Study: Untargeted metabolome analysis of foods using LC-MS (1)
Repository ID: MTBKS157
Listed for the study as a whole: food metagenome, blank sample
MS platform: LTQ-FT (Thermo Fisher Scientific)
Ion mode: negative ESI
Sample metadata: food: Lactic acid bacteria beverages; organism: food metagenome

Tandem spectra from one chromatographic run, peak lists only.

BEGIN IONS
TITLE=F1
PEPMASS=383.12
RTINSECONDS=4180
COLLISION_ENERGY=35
173.14 22
238.19 32
241.12 31
245.32 30
267.15 30
297.22 34
311.85 23
320.35 42
323.18 364
337.09 229
339.15 151
341.15 999
347.17 80
353.17 66
364.52 36
365.30 186
383.27 28
END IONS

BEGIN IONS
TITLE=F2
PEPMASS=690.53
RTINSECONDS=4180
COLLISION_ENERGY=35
254.46 112
305.23 100
424.34 232
433.13 230
489.65 121
594.28 999
600.08 440
616.87 107
617.87 106
619.48 88
632.31 281
642.15 299
643.19 113
646.45 143
647.39 267
648.72 275
652.50 125
654.26 156
661.63 348
672.09 317
674.48 409
675.19 150
END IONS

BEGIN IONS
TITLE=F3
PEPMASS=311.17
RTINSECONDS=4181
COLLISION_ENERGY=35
139.99 33
164.99 64
182.95 952
183.95 112
197.17 113
198.04 31
225.21 47
231.18 29
237.25 36
241.96 40
249.17 96
263.37 29
265.23 74
267.18 344
269.21 31
275.24 101
280.98 40
288.46 39
293.19 999
295.16 72
302.64 58
311.37 118
END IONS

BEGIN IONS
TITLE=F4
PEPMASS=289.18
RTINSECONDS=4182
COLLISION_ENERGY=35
271.23 999
273.15 20
END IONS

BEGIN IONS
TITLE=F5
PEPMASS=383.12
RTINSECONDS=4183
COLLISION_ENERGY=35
146.98 27
160.97 41
179.01 24
268.27 25
271.05 43
293.10 84
309.44 27
315.34 34
321.03 48
323.13 430
337.10 177
339.24 160
341.15 999
347.15 39
347.95 30
355.39 32
365.13 178
365.80 34
END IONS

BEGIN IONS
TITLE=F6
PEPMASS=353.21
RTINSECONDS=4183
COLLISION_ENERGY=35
167.07 21
259.23 109
307.17 83
309.32 78
315.81 31
317.14 67
319.61 23
325.38 25
333.91 20
335.25 999
337.25 128
338.08 48
339.19 56
END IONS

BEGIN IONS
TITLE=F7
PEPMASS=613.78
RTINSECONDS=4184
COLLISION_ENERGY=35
300.24 295
327.21 188
390.91 248
413.03 168
415.55 388
439.13 309
445.26 237
456.38 475
473.16 442
536.29 339
551.59 208
555.07 342
567.20 999
567.99 435
568.89 267
575.72 162
577.43 436
578.60 195
585.57 485
595.39 954
596.34 432
604.73 424
END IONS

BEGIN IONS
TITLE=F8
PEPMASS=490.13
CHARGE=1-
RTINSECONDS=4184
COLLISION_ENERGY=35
290.22 37
344.86 24
378.06 41
390.93 22
402.36 31
445.18 69
454.18 473
455.30 214
456.29 999
473.94 129
END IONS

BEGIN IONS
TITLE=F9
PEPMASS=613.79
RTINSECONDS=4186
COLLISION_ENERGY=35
310.22 230
327.93 380
343.24 173
363.65 214
369.20 267
390.05 678
432.00 205
493.23 649
507.15 440
511.42 228
529.27 268
533.20 314
540.98 218
546.97 349
555.05 579
555.80 530
566.99 616
568.07 434
577.11 665
578.22 188
596.66 999
609.06 435
END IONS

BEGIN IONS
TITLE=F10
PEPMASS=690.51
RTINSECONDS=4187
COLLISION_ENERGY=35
225.04 227
257.37 119
296.11 182
347.30 999
361.49 300
416.32 164
502.64 330
529.39 553
580.20 553
600.04 237
602.29 579
603.47 256
605.74 209
625.69 129
627.06 137
629.57 279
645.07 119
651.97 363
654.37 156
655.97 473
672.16 763
673.98 210
END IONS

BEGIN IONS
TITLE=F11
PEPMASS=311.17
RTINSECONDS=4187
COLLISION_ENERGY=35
170.02 125
171.16 45
174.03 51
183.03 999
184.11 320
197.03 145
198.15 152
203.02 41
221.04 49
223.21 53
225.25 41
226.03 39
228.88 67
247.34 148
249.31 163
251.18 83
265.09 94
266.86 304
292.52 143
293.20 637
294.01 55
311.20 349
END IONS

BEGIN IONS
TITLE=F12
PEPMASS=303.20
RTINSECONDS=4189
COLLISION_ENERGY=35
259.23 34
285.21 999
END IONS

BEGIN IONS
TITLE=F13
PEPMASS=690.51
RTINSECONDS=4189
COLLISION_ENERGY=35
347.40 657
405.37 233
462.76 399
529.94 262
567.28 125
568.39 305
571.66 192
573.32 643
618.39 124
622.49 599
629.82 638
630.85 84
636.10 179
644.08 700
646.57 583
652.40 292
654.21 999
671.92 378
672.93 332
END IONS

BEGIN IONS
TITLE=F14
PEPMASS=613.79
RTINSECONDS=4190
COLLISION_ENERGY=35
295.97 114
299.17 92
370.37 95
386.40 135
461.83 128
470.18 195
474.09 119
505.27 204
513.35 115
526.39 85
528.97 119
533.26 160
550.03 190
565.35 77
567.44 999
568.22 134
575.31 232
577.30 500
577.99 94
583.57 309
593.90 83
595.08 377
END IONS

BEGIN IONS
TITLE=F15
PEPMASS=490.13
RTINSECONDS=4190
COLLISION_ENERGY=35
362.88 31
376.15 50
394.21 49
427.24 20
431.38 42
435.14 30
443.77 53
446.45 39
447.83 28
452.15 50
453.29 57
454.21 999
455.26 50
472.08 81
END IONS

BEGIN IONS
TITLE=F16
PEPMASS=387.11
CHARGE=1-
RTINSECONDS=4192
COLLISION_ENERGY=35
161.07 23
341.13 999
343.31 29
351.39 25
368.46 73
369.32 161
END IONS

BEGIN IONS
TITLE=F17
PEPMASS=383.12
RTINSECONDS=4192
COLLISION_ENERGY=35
179.01 23
193.11 20
227.33 21
247.42 25
278.21 22
281.24 47
293.18 50
303.10 43
308.14 22
309.06 36
321.30 69
323.15 413
337.28 169
339.30 127
341.15 999
347.27 95
353.23 106
355.22 76
364.64 197
365.30 101
367.38 38
END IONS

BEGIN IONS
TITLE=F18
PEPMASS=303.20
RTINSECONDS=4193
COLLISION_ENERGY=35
259.10 40
267.21 31
285.20 999
287.21 49
END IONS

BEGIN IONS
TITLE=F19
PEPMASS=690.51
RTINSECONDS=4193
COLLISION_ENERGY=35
407.92 167
447.66 336
454.86 140
488.12 305
504.69 287
552.46 224
575.08 84
583.02 232
593.82 335
597.98 323
609.68 773
628.64 121
629.70 323
643.96 176
644.88 177
647.02 999
654.20 489
655.55 224
672.67 301
END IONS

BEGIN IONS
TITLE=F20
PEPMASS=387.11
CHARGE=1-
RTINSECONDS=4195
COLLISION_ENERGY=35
323.27 26
341.16 999
343.38 25
351.26 26
365.54 22
369.18 164
END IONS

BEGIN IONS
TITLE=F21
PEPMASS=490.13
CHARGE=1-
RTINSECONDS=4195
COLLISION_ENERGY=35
445.82 26
446.91 32
452.23 135
454.27 999
END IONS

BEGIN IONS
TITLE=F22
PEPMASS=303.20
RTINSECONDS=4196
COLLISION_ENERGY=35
267.70 24
285.23 999
287.22 26
END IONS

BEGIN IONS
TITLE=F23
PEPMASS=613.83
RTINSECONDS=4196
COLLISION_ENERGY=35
178.97 382
229.26 293
249.08 218
267.32 290
271.25 251
286.71 480
458.35 389
464.99 298
472.87 172
503.59 312
514.18 270
516.88 555
558.03 297
558.66 242
567.18 493
567.94 999
568.81 454
569.69 290
577.60 567
583.52 172
595.30 702
605.11 468
END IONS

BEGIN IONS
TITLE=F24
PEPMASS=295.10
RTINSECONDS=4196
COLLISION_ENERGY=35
84.90 117
101.00 82
115.00 114
125.09 98
126.93 117
133.03 82
142.96 205
144.90 135
160.90 218
197.10 62
199.21 55
217.24 95
219.27 141
223.37 60
235.08 175
239.25 69
251.18 156
260.00 59
263.29 72
267.46 84
277.22 999
279.50 110
END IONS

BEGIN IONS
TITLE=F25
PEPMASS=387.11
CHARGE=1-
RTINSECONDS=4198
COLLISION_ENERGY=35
325.40 33
329.20 47
341.25 999
343.04 27
368.61 49
369.42 60
END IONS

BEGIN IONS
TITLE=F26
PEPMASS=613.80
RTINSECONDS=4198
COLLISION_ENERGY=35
271.40 156
328.83 179
371.10 145
429.20 207
442.74 326
501.47 128
524.85 122
550.31 317
553.13 505
555.90 499
558.73 152
566.43 200
567.79 999
570.26 131
571.70 143
574.88 130
578.40 195
584.33 165
594.91 321
595.88 502
596.66 378
604.91 252
END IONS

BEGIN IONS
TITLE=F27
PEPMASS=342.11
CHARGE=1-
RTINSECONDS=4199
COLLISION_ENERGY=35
101.01 50
112.87 69
113.94 113
118.81 54
143.05 58
143.92 33
149.44 35
157.05 93
179.07 262
180.14 258
183.09 61
184.21 37
228.30 41
273.00 41
297.39 138
298.18 191
305.99 68
313.30 61
323.26 999
324.27 287
325.25 140
326.17 116
END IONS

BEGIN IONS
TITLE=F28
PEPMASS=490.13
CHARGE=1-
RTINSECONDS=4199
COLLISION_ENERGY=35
430.98 21
443.39 70
444.85 47
447.10 33
452.24 62
453.32 23
454.32 999
471.82 50
481.04 20
END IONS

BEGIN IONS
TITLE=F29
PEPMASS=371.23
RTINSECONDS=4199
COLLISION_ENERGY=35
229.10 23
255.14 44
257.22 43
259.17 35
277.20 40
299.30 51
303.14 33
307.18 39
311.29 89
325.13 83
327.08 24
333.29 27
335.54 150
337.12 23
353.34 999
371.26 29
END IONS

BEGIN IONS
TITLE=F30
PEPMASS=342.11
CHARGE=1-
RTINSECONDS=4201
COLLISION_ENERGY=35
100.75 65
113.00 112
118.82 76
120.05 48
130.96 67
144.02 100
178.82 261
180.02 268
203.05 47
213.26 86
263.07 60
267.06 40
271.96 44
278.28 116
294.14 37
297.41 91
298.40 129
300.39 42
303.24 76
323.30 999
324.39 226
325.26 331
END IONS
